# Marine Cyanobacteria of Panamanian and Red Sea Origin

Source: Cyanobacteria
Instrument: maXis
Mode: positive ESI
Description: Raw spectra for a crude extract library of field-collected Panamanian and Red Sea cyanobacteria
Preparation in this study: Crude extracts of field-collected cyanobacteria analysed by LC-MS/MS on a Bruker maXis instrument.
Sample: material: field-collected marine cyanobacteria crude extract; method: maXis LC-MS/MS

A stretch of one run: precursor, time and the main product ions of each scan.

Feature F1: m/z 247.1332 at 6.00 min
73.8960/17, 119.0806/14, 136.0868/37, 137.0959/40, 138.0984/15
145.0057/29, 149.0939/41, 149.1349/14, 150.1037/21, 159.1090/16
187.1466/22, 189.1127/15, 232.0817/19, 245.1121/20, 245.1516/29
245.1897/16, 245.2222/18, 247.1309/100

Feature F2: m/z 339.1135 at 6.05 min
138.0655/4, 240.2304/4, 261.0826/5, 297.9913/4, 317.1123/4
323.1651/4, 337.1052/100, 337.1965/11, 339.1117/4

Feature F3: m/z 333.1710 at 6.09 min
105.0324/3, 149.0595/12, 152.0716/3, 161.0591/3, 163.1094/2
220.1064/6, 240.1310/2, 268.2440/2, 271.2519/2, 277.1087/4
296.1967/4, 304.1405/4, 317.1545/4, 317.2285/3, 323.1703/2
331.1508/4, 331.1810/5, 333.1681/100

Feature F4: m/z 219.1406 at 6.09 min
93.0716/4, 99.0808/4, 105.0353/7, 105.0687/6, 117.0778/4
131.0889/4, 135.0792/6, 143.0876/7, 145.1030/8, 147.1096/7
159.0850/5, 161.0955/5, 163.0747/24, 164.0849/4, 191.1432/6
204.1312/8, 207.1444/4, 219.1378/100

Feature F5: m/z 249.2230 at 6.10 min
119.0867/8, 122.0763/7, 123.0803/13, 135.0783/14, 136.0956/8
150.1096/10, 151.1058/8, 161.0995/8, 191.0666/8, 207.1710/12
215.1577/8, 219.0728/8, 219.1699/8, 247.0944/7, 247.1285/16
247.1743/7, 247.2075/11, 249.2206/100

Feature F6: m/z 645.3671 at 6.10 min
333.1668/100, 334.1700/20, 335.1819/85, 336.1863/12, 337.1046/36
338.1063/9

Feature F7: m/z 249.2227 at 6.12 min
127.1388/4, 135.0814/8, 136.0859/13, 137.0942/8, 149.0962/6
150.1022/6, 154.0769/5, 159.1173/5, 163.1100/5, 186.0103/5
191.1116/5, 202.1626/6, 218.1024/4, 233.1990/4, 247.1270/6
247.1696/17, 247.2055/10, 249.2207/100

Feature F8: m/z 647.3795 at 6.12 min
259.0973/5, 297.2398/4, 333.1687/59, 334.1731/15, 335.1809/82
336.1843/13, 337.1040/100, 337.1974/12, 338.1049/16, 476.1652/4
629.3421/5, 631.3549/7

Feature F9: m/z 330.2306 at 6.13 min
107.0484/32, 121.0971/31, 149.0597/100, 159.8272/33, 179.1080/68
209.0608/30, 209.1154/32, 219.1345/29, 221.1199/46, 225.8983/32
239.1312/32, 267.1942/71, 270.2233/31, 279.1444/31, 287.1335/28
293.1771/39, 295.1913/72, 311.1881/56

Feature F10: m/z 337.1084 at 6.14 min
139.9669/4, 157.1010/4, 163.0750/3, 166.0954/3, 205.0802/4
261.0828/5, 277.1425/4, 289.2539/4, 293.1715/10, 295.1317/3
295.2048/3, 297.0993/3, 317.1733/4, 319.1999/3, 330.1782/4
335.1823/55, 335.2922/8, 337.1055/100

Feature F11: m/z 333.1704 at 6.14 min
105.0344/5, 145.0761/7, 149.0598/23, 153.1133/6, 163.1126/8
224.1205/6, 235.1317/6, 277.1365/6, 289.2572/4, 313.1619/10
314.9206/6, 315.2312/9, 324.7260/6, 331.1873/6, 331.2626/7
333.1669/100

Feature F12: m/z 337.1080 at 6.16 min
71.9853/3, 146.1085/3, 279.0908/2, 294.1789/2, 295.1896/5
297.0624/2, 317.2155/3, 334.1665/2, 335.1828/21, 335.2944/5
337.1055/100

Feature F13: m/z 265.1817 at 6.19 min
137.0943/9, 149.0992/6, 163.1118/7, 165.0932/5, 175.0938/6
206.1610/6, 209.1182/21, 210.1229/10, 219.1731/9, 221.0763/5
235.1327/16, 247.1677/11, 249.1492/7, 250.1550/19, 251.1615/6
263.1581/10, 263.2376/61, 265.1792/100

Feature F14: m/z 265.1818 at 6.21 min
135.1157/8, 148.1319/5, 149.0966/7, 163.1135/7, 178.1308/5
206.1632/4, 209.1150/19, 210.1251/8, 219.1741/4, 221.9909/5
235.1320/11, 250.1553/29, 251.1613/8, 263.1243/4, 263.1580/5
263.2051/7, 263.2359/52, 265.1805/100

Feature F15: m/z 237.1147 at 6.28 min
106.0671/10, 107.0855/18, 111.0416/15, 122.0961/17, 123.1026/10
124.0751/14, 126.0881/15, 135.0786/13, 136.0888/12, 153.0556/16
189.1318/11, 198.9940/10, 209.1160/31, 210.1270/10, 219.2122/9
221.1867/12, 235.1357/15, 235.2051/100

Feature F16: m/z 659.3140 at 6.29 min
293.0667/15, 311.0800/15, 331.1196/9, 333.1676/51, 334.1666/13
349.1398/100, 350.1418/16, 351.1374/14, 351.1706/23, 351.1995/10
367.1437/52, 368.1437/33, 385.1538/32, 410.9278/8, 641.2756/9
641.3353/13, 642.2920/9, 659.3119/70

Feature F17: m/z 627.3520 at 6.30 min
316.2798/5, 317.1340/12, 317.1719/9, 317.1944/6, 318.1873/4
319.1463/5, 333.1666/100, 334.1695/15, 337.1014/5, 367.1447/5

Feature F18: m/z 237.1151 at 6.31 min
107.0443/14, 110.0591/14, 111.0430/14, 122.0957/28, 124.0777/25
125.0811/17, 126.0920/22, 133.1011/21, 134.0934/14, 153.0552/25
192.1662/15, 203.1168/15, 209.1162/52, 219.1365/15, 220.2109/31
235.1683/17, 235.2045/100, 237.1114/17

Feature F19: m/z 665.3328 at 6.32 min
243.0237/8, 297.0944/15, 299.0899/23, 309.1240/7, 317.0947/10
333.1687/24, 334.1793/8, 337.0962/9, 349.1503/12, 353.0876/8
353.1604/9, 355.1497/100, 356.1563/31, 371.1648/10, 526.2848/8
645.3149/14, 663.3138/8, 665.3347/7

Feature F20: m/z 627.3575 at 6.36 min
191.0593/5, 283.0693/4, 311.8642/5, 313.1677/4, 317.1693/10
319.1453/6, 332.4004/5, 333.1667/100, 334.1682/27, 335.1806/12
337.1029/24, 338.1100/7, 338.1962/4

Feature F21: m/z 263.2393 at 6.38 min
134.0680/6, 136.0849/10, 148.1171/7, 149.0963/10, 150.1040/20
151.1151/6, 161.0893/8, 204.1753/8, 207.1986/7, 209.1223/6
210.0972/6, 235.1361/15, 250.1591/6, 261.1109/9, 261.1451/8
261.1776/7, 261.2205/28, 263.2371/100

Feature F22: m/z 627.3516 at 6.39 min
149.0561/7, 307.1932/5, 315.1540/15, 317.1336/7, 317.1738/11
318.1695/6, 325.1666/5, 331.1775/5, 333.1677/100, 334.1701/18
335.1771/8, 337.1043/58, 338.1078/4, 367.1329/8, 387.1843/5

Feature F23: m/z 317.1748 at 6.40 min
105.0326/32, 106.0340/6, 149.0588/100, 150.0606/13, 154.0966/8
155.1427/7, 184.2067/6, 186.8085/7, 189.8654/9, 214.2193/7
237.1025/7, 241.0756/9, 280.2581/11, 293.0713/8, 297.0980/7
297.1855/5, 315.1584/40, 317.1730/66

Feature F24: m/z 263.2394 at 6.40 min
114.1036/5, 119.0919/5, 122.0716/5, 134.0956/5, 136.0872/9
149.0965/5, 150.1004/6, 192.9912/5, 203.1462/7, 209.1158/4
227.1434/4, 235.1375/7, 247.1703/10, 250.1604/11, 261.1120/12
261.1917/6, 261.2203/11, 263.2369/100

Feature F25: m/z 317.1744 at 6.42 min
105.0327/23, 106.0410/7, 119.0052/5, 141.1669/5, 149.0592/100
150.0623/6, 159.0638/5, 167.0912/5, 236.1742/6, 260.0768/4
271.1526/4, 289.1826/5, 315.1581/16, 317.1728/27

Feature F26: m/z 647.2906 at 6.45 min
333.1664/14, 334.1711/6, 337.1054/100, 338.1090/14

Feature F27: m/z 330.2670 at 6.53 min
99.0808/24, 107.0876/24, 123.0789/18, 149.0606/100, 150.0656/31
158.1184/39, 184.2030/31, 195.1080/24, 227.1287/23, 255.0574/35
287.2373/16, 308.9109/18, 328.2044/30, 328.2745/35

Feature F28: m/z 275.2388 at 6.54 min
105.0765/4, 136.0894/6, 137.0933/3, 150.1184/5, 151.1192/3
161.0986/3, 175.0795/4, 177.1240/7, 181.0932/5, 187.1526/4
219.8330/4, 233.1810/4, 234.9945/4, 235.1695/4, 258.0613/4
259.1752/3, 273.1442/7, 275.2382/100

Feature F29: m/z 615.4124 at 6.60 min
235.1745/7, 305.2140/11, 317.1161/10, 317.1718/100, 318.1756/70
319.1774/29, 320.1858/13, 322.1187/10, 323.1633/12, 337.1024/23
338.1082/8, 339.1515/10, 485.2074/10, 512.2681/9, 571.3382/8
597.3255/11, 613.3307/21, 615.4109/11

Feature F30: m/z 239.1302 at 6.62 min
105.0721/29, 107.0712/36, 124.0775/39, 125.0841/50, 126.0900/51
133.1084/26, 138.0582/26, 155.1058/33, 163.0390/37, 181.1671/32
187.8024/29, 206.1888/100, 220.2052/28, 221.0260/32, 221.1176/45
223.1790/27, 237.1464/60, 237.1823/37
